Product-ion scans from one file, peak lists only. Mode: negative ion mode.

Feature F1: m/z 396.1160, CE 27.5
- 61.988|20
- 99.926|53
- 115.921|7
- 116.928|9
- 118.900|100
- 119.900|7
- 119.908|4
- 134.894|5
- 135.902|16
- 360.141|12
- 396.116|51

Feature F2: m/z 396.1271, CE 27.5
- 78.011|11
- 151.149|4
- 167.144|40
- 191.144|74
- 192.147|4
- 223.134|24
- 251.129|9
- 253.144|14
- 269.139|10
- 297.134|5
- 311.150|100
- 312.153|8

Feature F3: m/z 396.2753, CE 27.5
- 61.988|77
- 99.926|42
- 115.912|26
- 115.920|43
- 116.929|44
- 118.900|100
- 175.005|28
- 215.158|29
- 311.168|45
- 311.379|32
- 330.170|37
- 339.199|46
- 360.004|31

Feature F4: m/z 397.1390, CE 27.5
- 78.011|12
- 123.009|5
- 195.175|35
- 219.175|63
- 220.179|5
- 251.165|21
- 297.170|7
- 321.208|6
- 339.181|100
- 340.185|9

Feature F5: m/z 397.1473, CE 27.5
- 78.011|7
- 125.996|6
- 139.004|4
- 167.144|7
- 191.144|18
- 223.134|5
- 251.129|20
- 253.144|100
- 254.148|7
- 279.124|9
- 297.134|44

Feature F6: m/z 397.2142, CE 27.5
- 96.960|25
- 163.113|100
- 168.801|14
- 191.935|12
- 215.900|13
- 232.086|13
- 290.288|13
- 308.072|12
- 337.220|14
- 339.233|61
- 340.239|15

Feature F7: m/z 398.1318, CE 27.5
- 99.926|67
- 115.921|10
- 116.929|11
- 118.900|100
- 119.907|4
- 134.895|6
- 135.902|21
- 333.207|12
- 362.155|13
- 398.132|67

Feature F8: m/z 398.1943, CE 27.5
- 123.009|32
- 137.024|11
- 165.019|15
- 193.086|5
- 318.183|8
- 333.207|100
- 334.211|9
- 398.194|16

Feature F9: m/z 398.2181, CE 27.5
- 61.988|100

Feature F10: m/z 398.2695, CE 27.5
- 95.014|5
- 123.009|36
- 137.024|14
- 165.019|14
- 318.184|6
- 333.207|100
- 334.210|8
- 355.263|11

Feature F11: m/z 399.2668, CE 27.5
- 61.988|100
- 69.899|11
- 69.903|10
- 116.157|7
- 123.045|9
- 125.895|5
- 137.023|6
- 161.012|14
- 162.032|7
- 175.871|5
- 223.919|5
- 334.210|32
- 336.226|31
- 357.244|9
- 358.203|26

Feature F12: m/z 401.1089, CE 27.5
- 55.019|6
- 59.014|78
- 71.014|100
- 72.993|7
- 73.029|42
- 75.009|26
- 83.014|16
- 85.029|68
- 87.009|13
- 89.024|27
- 93.035|12
- 95.014|14
- 97.030|5
- 99.009|33
- 101.024|76
- 113.024|67
- 125.025|8
- 137.024|28
- 143.035|6
- 151.040|58
- 159.030|7
- 161.046|51
- 231.050|9
- 233.066|7
- 249.061|99
- 269.103|97
- 293.088|6
- 401.106|63

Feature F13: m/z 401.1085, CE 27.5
- 59.014|50
- 60.993|10
- 71.014|38
- 72.993|8
- 73.029|8
- 75.009|31
- 85.029|34
- 87.009|12
- 88.988|66
- 89.024|41
- 93.035|13
- 95.014|8
- 99.009|19
- 101.024|15
- 113.024|40
- 137.024|34
- 138.031|6
- 151.040|67
- 161.046|8
- 163.077|41
- 177.092|19
- 191.035|12
- 221.081|7
- 231.050|9
- 239.092|62
- 249.061|100
- 269.104|19
- 401.105|96

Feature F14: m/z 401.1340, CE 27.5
- 78.011|5
- 96.960|4
- 125.996|4
- 219.175|17
- 281.176|100
- 282.179|8
- 325.165|8

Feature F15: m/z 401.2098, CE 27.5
- 59.014|17
- 69.917|46
- 121.030|100
- 179.806|14
- 226.824|16
- 277.011|18
- 293.174|25
- 313.073|22
- 377.164|15

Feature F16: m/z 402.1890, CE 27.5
- 138.032|6
- 166.027|5
- 179.035|7
- 305.212|5
- 333.207|100
- 334.211|26

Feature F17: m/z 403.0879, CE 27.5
- 59.014|19
- 61.988|9
- 71.014|13
- 72.993|5
- 75.009|10
- 85.030|14
- 87.009|5
- 89.025|5
- 93.034|4
- 99.009|7
- 101.024|9
- 109.029|51
- 111.045|12
- 113.024|12
- 121.030|9
- 123.009|10
- 124.017|8
- 125.024|6
- 138.032|20
- 139.040|100
- 153.019|62
- 179.071|23
- 223.061|10
- 241.072|18
- 249.061|14
- 267.072|16
- 301.093|45
- 403.085|95

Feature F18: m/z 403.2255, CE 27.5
- 61.988|100
- 87.009|46
- 219.176|52
- 231.806|48
- 279.157|42
- 339.182|51
- 367.136|81
- 395.202|42

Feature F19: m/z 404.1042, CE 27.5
- 61.988|100

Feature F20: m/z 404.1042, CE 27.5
- 61.988|100

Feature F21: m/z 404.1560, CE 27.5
- 61.988|100

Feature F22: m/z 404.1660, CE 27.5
- 99.926|100
- 100.926|5
- 293.176|4
- 386.155|8
- 404.165|15

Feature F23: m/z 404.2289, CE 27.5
- 61.988|100

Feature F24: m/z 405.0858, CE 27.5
- 61.988|100

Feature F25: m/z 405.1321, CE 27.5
- 55.964|13
- 61.988|29
- 113.924|15
- 152.069|15
- 207.103|100
- 405.132|50

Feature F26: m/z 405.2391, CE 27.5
- 59.014|4
- 99.926|17
- 100.926|9
- 109.029|2
- 111.045|2
- 123.008|2
- 123.045|5
- 124.016|2
- 137.024|5
- 138.032|5
- 146.024|6
- 151.004|5
- 151.039|4
- 160.040|2
- 165.019|2
- 178.050|2
- 232.134|2
- 265.182|2
- 293.176|18
- 302.217|2
- 315.157|25
- 331.164|2
- 332.220|3
- 345.240|2
- 363.243|3
- 371.232|4
- 388.234|2
- 405.237|100

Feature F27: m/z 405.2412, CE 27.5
- 59.014|58
- 61.988|100
- 327.667|39
- 361.238|44
- 372.066|46

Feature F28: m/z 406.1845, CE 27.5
- 124.017|6
- 152.012|7
- 321.207|100
- 322.210|8
- 406.184|4

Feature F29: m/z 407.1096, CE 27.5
- 59.014|51
- 71.014|13
- 73.029|8
- 82.030|9
- 89.024|8
- 101.024|9
- 109.029|22
- 153.019|23
- 217.061|10
- 229.060|10
- 231.078|13
- 243.041|16
- 244.049|22
- 244.098|15
- 257.057|20
- 258.064|10
- 259.073|49
- 259.108|8
- 271.072|25
- 287.104|73
- 291.097|12
- 313.083|100
- 314.086|9
- 331.093|59
- 345.108|9
- 347.170|10
- 375.083|28
- 407.107|93

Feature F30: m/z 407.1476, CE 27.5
- 59.014|93
- 71.014|68
- 105.103|34
- 125.025|100
- 137.025|96
- 141.867|38
- 301.182|34

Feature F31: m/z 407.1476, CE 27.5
- 59.014|93
- 71.014|68
- 105.103|34
- 125.025|100
- 137.025|96
- 141.867|38
- 301.182|34

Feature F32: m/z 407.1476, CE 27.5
- 69.419|100
- 69.423|70
- 71.387|32
- 75.299|26
- 79.277|35
- 81.780|28
- 98.226|62
- 119.425|35
- 131.306|33
- 131.315|33
- 131.400|30
- 134.157|31
- 185.462|32
- 216.525|37
- 407.146|63

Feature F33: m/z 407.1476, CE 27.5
- 69.419|100
- 69.423|70
- 71.387|32
- 75.299|26
- 79.277|35
- 81.780|28
- 98.226|62
- 119.425|35
- 131.306|33
- 131.315|33
- 131.400|30
- 134.157|31
- 185.462|32
- 216.525|37
- 407.146|63

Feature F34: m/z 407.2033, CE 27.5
- 59.014|100
- 61.988|6
- 103.015|81
- 281.175|11
- 350.208|13
- 361.275|5
- 363.254|5

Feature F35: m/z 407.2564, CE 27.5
- 153.019|13
- 253.254|7
- 279.233|13
- 303.233|5
- 319.227|7
- 321.207|27
- 322.215|100
- 323.218|9
- 332.234|7
- 333.207|23
- 333.243|5
- 347.223|14
- 371.280|5

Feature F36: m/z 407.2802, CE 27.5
- 78.011|8
- 111.009|9
- 139.004|46
- 247.207|23
- 305.212|10
- 309.207|100
- 310.210|8
- 335.185|5
- 407.283|71

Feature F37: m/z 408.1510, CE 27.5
- 59.014|6
- 61.988|100

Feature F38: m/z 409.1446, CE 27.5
- 59.014|81
- 61.988|69
- 71.014|44
- 85.029|37
- 101.024|39
- 110.020|29
- 125.024|87
- 137.025|82
- 142.151|28
- 204.124|32
- 298.907|37
- 371.166|46
- 409.144|100

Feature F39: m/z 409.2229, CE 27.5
- 78.959|64
- 96.969|5
- 137.024|4
- 139.004|5
- 152.996|100
- 167.144|5
- 191.144|16
- 197.154|8
- 249.149|5
- 249.186|18
- 250.158|7
- 253.144|29
- 265.217|4
- 267.160|5
- 293.212|93
- 294.216|7
- 311.150|12
- 333.206|4

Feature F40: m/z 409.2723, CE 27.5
- 56.993|89
- 85.019|93
- 188.179|97
- 230.061|93
- 234.092|90
- 398.032|100

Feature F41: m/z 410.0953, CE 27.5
- 96.960|7
- 99.926|31
- 115.921|5
- 116.929|4
- 118.900|100
- 135.903|10
- 374.120|5
- 410.096|25

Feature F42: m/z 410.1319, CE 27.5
- 99.926|4
- 118.900|100
- 119.900|4
- 374.155|7
- 410.132|45

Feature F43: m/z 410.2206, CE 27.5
- 61.988|100
- 67.080|4
- 122.942|5
- 158.913|5
- 213.186|5
- 356.871|5
- 368.219|6

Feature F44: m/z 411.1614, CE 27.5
- 61.988|100
- 99.925|58
- 153.024|43
- 160.996|38
- 217.750|42

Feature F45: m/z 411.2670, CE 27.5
- 61.970|19
- 61.988|39
- 63.962|19
- 65.014|28
- 79.981|77
- 120.902|39
- 123.009|100
- 137.025|21
- 165.019|37
- 194.191|18
- 255.910|55
- 279.161|84
- 375.248|18
- 375.290|30
- 397.039|33

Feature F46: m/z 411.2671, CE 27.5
- 52.048|21
- 61.988|64
- 78.959|84
- 96.960|60
- 106.087|20
- 135.155|22
- 152.996|47
- 153.999|24
- 293.175|43
- 326.189|29
- 353.199|100
- 375.252|72

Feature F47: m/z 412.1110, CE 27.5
- 96.960|33
- 99.926|84
- 100.934|6
- 115.921|13
- 116.929|16
- 118.900|100
- 119.900|6
- 119.908|8
- 134.895|28
- 135.902|24
- 219.176|6
- 339.181|9
- 340.112|12
- 358.125|14
- 376.091|4
- 376.134|36
- 377.135|5
- 394.101|5
- 412.111|26

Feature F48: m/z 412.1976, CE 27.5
- 59.014|12
- 61.988|5
- 78.959|58
- 96.969|6
- 152.996|100
- 171.006|5
- 381.132|27

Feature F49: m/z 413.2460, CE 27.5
- 218.138|91
- 376.017|100
- 382.191|99

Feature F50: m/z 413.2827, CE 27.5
- 58.995|42
- 85.004|38
- 137.061|46
- 275.894|55
- 300.172|52
- 331.228|100
- 402.338|39

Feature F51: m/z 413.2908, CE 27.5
- 59.014|31
- 153.019|7
- 319.191|16
- 320.199|100
- 321.203|6
- 362.209|6
- 377.233|55
- 378.236|6

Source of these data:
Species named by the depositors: Ardisia japonica
Mass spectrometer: Q Exactive
Dataset: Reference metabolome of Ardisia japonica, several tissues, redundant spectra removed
